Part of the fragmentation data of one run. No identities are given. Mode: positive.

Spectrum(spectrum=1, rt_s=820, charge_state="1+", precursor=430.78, mz_values=[81.15,83.17,95.18,97.20,109.21,121.22,123.24,137.27,173.29,303.57,321.60,331.59,335.63,349.62,350.62,353.66,363.65,381.68,382.68,399.71,413.74], intensity_values=[319,134,322,123,554,118,287,139,158,186,188,531,335,979,199,95,187,999,213,55,148])

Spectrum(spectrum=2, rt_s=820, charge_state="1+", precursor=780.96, mz_values=[85.27,86.79,94.20,95.67,97.16,103.55,112.74,118.54,119.43,119.95,135.04,141.42,148.83,173.54,173.55,231.39,301.41,355.42,420.96,458.30,489.54,576.96,781.34], intensity_values=[48,45,60,54,55,59,65,77,66,69,80,78,88,201,999,105,109,210,115,107,124,110,227])

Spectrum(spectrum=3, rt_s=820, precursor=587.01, mz_values=[89.15,90.15,91.15,109.04,109.21,117.98,123.20,123.24,133.22,134.22,135.22,146.85,146.86,173.54,177.29,178.29,219.83,269.76,275.27,302.85,371.60,372.60,373.60,374.61,415.67,505.86,549.92,551.89,559.36,586.97,587.06], intensity_values=[999,211,62,37,78,38,61,75,659,235,89,35,38,71,181,81,36,37,35,39,210,498,606,120,34,41,35,40,40,82,299])

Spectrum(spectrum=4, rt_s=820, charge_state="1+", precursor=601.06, mz_values=[87.13,89.15,95.18,105.02,109.21,121.22,123.20,123.24,130.22,133.22,134.22,173.54,173.55,177.29,221.36,254.13,283.46,306.32,327.08,371.60,384.28,415.67,416.67,534.49,560.07,561.08,565.87,584.02,585.02,600.95,601.01,601.06], intensity_values=[70,999,70,31,62,51,43,53,88,912,56,113,143,244,99,30,48,31,34,70,37,917,184,32,96,88,31,72,52,44,66,457])

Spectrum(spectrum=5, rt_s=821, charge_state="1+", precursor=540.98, mz_values=[89.15,90.15,130.22,133.22,134.22,177.29,221.36,239.39,283.46,327.53,328.53,540.98], intensity_values=[659,30,65,735,48,187,31,44,53,999,191,138])

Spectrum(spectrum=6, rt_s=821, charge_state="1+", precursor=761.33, mz_values=[87.13,89.15,90.15,130.22,131.20,133.22,134.22,146.84,146.85,173.55,175.27,177.29,190.79,192.66,193.24,199.02,221.36,223.44,230.82,265.43,309.50,353.56,415.67,488.80,503.80,547.88,548.88,717.15,761.33], intensity_values=[80,849,36,50,39,999,66,36,46,70,41,299,37,32,35,38,82,37,30,43,41,47,46,38,68,916,301,38,811])

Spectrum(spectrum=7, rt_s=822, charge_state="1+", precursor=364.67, mz_values=[71.16,73.10,85.19,89.15,95.18,107.18,130.22,133.22,151.25,152.25,173.54,179.27,319.60,333.57,333.61,347.62], intensity_values=[106,542,104,590,31,48,56,187,999,46,78,38,123,39,60,47])

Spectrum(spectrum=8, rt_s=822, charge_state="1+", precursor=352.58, mz_values=[71.16,81.15,89.15,95.18,111.14,111.15,127.90,152.25,173.54,173.55,195.32,240.51,242.52,289.71,292.50,310.52,335.61,338.55,352.58,352.67], intensity_values=[65,70,119,54,32,112,31,50,204,107,97,77,201,37,334,145,60,283,999,77])

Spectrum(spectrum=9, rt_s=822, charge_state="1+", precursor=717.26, mz_values=[87.13,89.15,90.15,95.18,115.19,115.63,130.22,131.20,133.22,134.22,173.54,173.55,177.29,178.29,204.67,221.36,228.16,236.86,441.78,461.22,503.81,504.81,505.82], intensity_values=[93,999,126,37,43,34,102,58,883,145,132,126,219,55,38,44,30,34,35,32,303,505,160])

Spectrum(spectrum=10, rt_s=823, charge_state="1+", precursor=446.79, mz_values=[69.14,83.17,95.18,121.22,135.25,171.31,173.54,189.30,203.33,217.36,231.39,245.42,305.55,333.57,337.61,365.63,369.67,379.70,405.70,406.73,415.72,416.72], intensity_values=[329,321,353,486,370,434,399,417,412,502,396,401,925,460,999,317,630,280,134,120,858,195])

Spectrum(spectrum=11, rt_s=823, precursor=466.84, mz_values=[69.14,71.16,81.15,83.17,87.13,89.15,95.18,97.20,103.14,109.21,121.22,133.22,146.85,146.86,156.12,173.54,177.29,211.42,239.39,253.38,375.70,403.72,417.75,431.74,431.78,449.80,466.79,466.84,466.87,467.00], intensity_values=[62,68,83,73,999,343,81,53,47,140,67,285,51,32,33,72,53,66,496,126,39,72,37,76,39,35,227,116,132,37])

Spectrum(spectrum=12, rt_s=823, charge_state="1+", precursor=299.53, mz_values=[57.05,58.12,64.79,67.59,73.68,81.15,89.15,100.10,133.22,161.36,173.54,225.34,247.92,258.53,282.56,284.50,299.46,299.53,299.65], intensity_values=[21,30,21,22,26,23,48,22,29,21,284,24,22,128,24,26,34,999,72])

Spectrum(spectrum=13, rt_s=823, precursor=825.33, mz_values=[96.66,103.60,107.19,122.70,125.22,127.08,129.46,132.77,163.51,173.54,233.42,251.45,272.71,313.58,314.59,325.56,339.28,368.98,564.02,565.03,713.10,825.34], intensity_values=[49,51,61,62,79,64,65,60,79,999,127,89,98,528,261,113,92,105,467,308,111,689])

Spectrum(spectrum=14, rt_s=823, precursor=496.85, mz_values=[89.15,133.22,177.29,195.32,239.39,283.46,284.46,479.87,496.91], intensity_values=[587,454,151,44,43,999,94,39,81])

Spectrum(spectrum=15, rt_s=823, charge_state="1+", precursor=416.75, mz_values=[81.15,83.17,95.18,109.21,121.22,123.24,149.17,173.54,265.52,279.55,307.57,317.56,335.59,336.60,353.62,354.62,367.65,368.65], intensity_values=[110,92,162,142,95,101,68,108,86,117,337,467,999,168,973,171,501,83])

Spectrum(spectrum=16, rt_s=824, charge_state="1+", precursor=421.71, mz_values=[71.16,81.15,85.19,87.13,89.15,95.18,109.21,121.22,123.24,133.22,135.25,147.26,149.28,173.54,195.32,239.39,389.66,389.69,405.72,421.71,421.74], intensity_values=[57,38,36,873,236,69,85,40,45,147,40,42,38,123,216,91,27,26,37,999,37])

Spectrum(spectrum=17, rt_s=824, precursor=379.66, mz_values=[69.14,81.15,89.15,95.18,109.21,133.22,135.25,146.84,146.85,151.25,173.54,195.32,291.52,292.53,319.58,338.68,347.60,347.64,348.61,363.67,379.70,379.74], intensity_values=[96,69,514,93,83,293,79,39,32,160,68,999,353,80,378,122,776,86,200,106,73,35])

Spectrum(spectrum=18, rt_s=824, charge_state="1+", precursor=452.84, mz_values=[89.15,130.22,133.22,151.25,177.29,195.32,239.39,240.39], intensity_values=[505,52,423,42,77,38,999,85])

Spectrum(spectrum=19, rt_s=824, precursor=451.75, mz_values=[89.15,133.22,151.25,177.29,195.32,239.39,451.75], intensity_values=[422,355,40,66,32,999,61])

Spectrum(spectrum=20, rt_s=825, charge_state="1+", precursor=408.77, mz_values=[89.15,107.18,130.22,133.22,151.25,177.29,195.32,196.32], intensity_values=[410,38,43,258,49,59,999,72])

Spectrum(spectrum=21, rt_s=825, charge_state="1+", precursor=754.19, mz_values=[90.37,93.60,93.82,94.76,95.17,95.37,104.58,113.13,138.80,144.88,147.12,151.64,162.69,166.74,173.54,173.55,214.42,237.74,279.40,301.00,304.09,386.37,497.69,497.80,498.80,553.43,603.89,754.19], intensity_values=[15,15,15,19,15,17,16,19,24,24,24,25,26,23,207,49,27,27,67,35,28,35,61,146,40,29,36,999])

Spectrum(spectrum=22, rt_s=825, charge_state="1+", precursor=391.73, mz_values=[71.16,87.13,89.15,107.18,130.22,133.22,149.17,151.25,177.29,195.32,196.32,391.67], intensity_values=[38,79,921,58,39,449,50,128,89,999,97,31])

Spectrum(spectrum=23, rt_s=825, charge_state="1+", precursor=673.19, mz_values=[87.13,89.15,90.15,130.22,131.20,133.22,134.22,177.29,221.36,283.46,371.60,415.67,459.74,460.74,656.15,673.19], intensity_values=[76,999,41,85,35,884,57,304,65,43,41,36,854,204,41,550])

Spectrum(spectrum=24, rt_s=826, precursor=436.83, mz_values=[65.96,81.15,83.17,87.13,89.15,95.18,97.20,109.21,116.91,121.22,133.22,133.23,146.84,146.85,173.54,177.29,188.84,195.32,231.25,239.39,240.39,269.51,309.97,317.24,387.67,405.70,436.74,436.78,436.83], intensity_values=[67,195,149,348,851,284,158,286,79,157,529,145,108,76,157,145,88,999,97,477,199,401,84,78,141,177,658,172,218])

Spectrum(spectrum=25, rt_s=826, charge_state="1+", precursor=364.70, mz_values=[71.16,89.15,90.15,95.18,109.21,130.22,133.22,134.22,135.25,151.25,152.25,153.25,173.54,173.55,195.32,333.61], intensity_values=[58,733,139,48,45,113,130,48,37,999,435,64,89,58,43,65])

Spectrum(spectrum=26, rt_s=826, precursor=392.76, mz_values=[66.98,69.14,71.16,73.10,87.13,87.96,89.15,90.15,95.18,133.22,134.22,149.17,151.25,157.28,173.54,195.32,196.32,213.40,302.14,308.72,333.61,361.63,374.07,392.68,392.70], intensity_values=[40,113,112,56,503,45,898,115,108,437,182,59,220,101,519,999,440,116,45,44,147,290,50,102,63])

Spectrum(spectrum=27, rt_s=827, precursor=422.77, mz_values=[71.16,81.15,83.17,85.19,87.13,89.15,109.21,133.22,173.54,173.55,195.32,405.72,422.72], intensity_values=[53,32,30,33,999,125,38,80,32,46,210,30,56])

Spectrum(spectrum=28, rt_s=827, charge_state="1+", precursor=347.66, mz_values=[71.16,89.15,95.18,107.18,109.21,111.72,113.17,121.22,123.24,130.22,133.22,151.25,166.10,173.54,173.55,337.78,347.60,347.64], intensity_values=[56,999,45,40,34,38,108,37,36,44,168,947,32,100,54,32,67,67])

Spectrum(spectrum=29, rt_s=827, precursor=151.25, mz_values=[76.85,79.60,87.09,89.15,89.60,90.43,98.61,99.50,109.17,109.49,114.08,130.21,136.22,146.84,146.85,146.86,151.23,151.26,151.27], intensity_values=[53,62,71,999,88,64,176,66,74,59,81,89,95,74,105,95,66,313,276])

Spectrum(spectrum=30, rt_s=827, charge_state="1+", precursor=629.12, mz_values=[81.15,87.13,89.15,90.15,91.15,95.18,107.10,107.19,109.21,126.10,130.21,133.22,133.99,134.22,143.82,166.93,173.54,177.29,178.29,199.96,221.76,233.38,307.01,315.15,328.53,415.67,416.67,417.67,418.68,464.78,532.50,580.99,586.11], intensity_values=[59,80,999,195,59,76,54,63,60,57,77,834,49,276,56,65,494,284,93,65,72,88,54,70,81,258,606,711,109,59,59,69,111])

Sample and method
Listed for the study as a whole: Synechococcus, environmental samples
Mass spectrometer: Orbitrap ID-X
Run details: extract: PPL solid-phase extraction; method: Orbitrap ID-X, positive mode, MS2
Project: DOM Interlab-LCMS 2021 - lab13
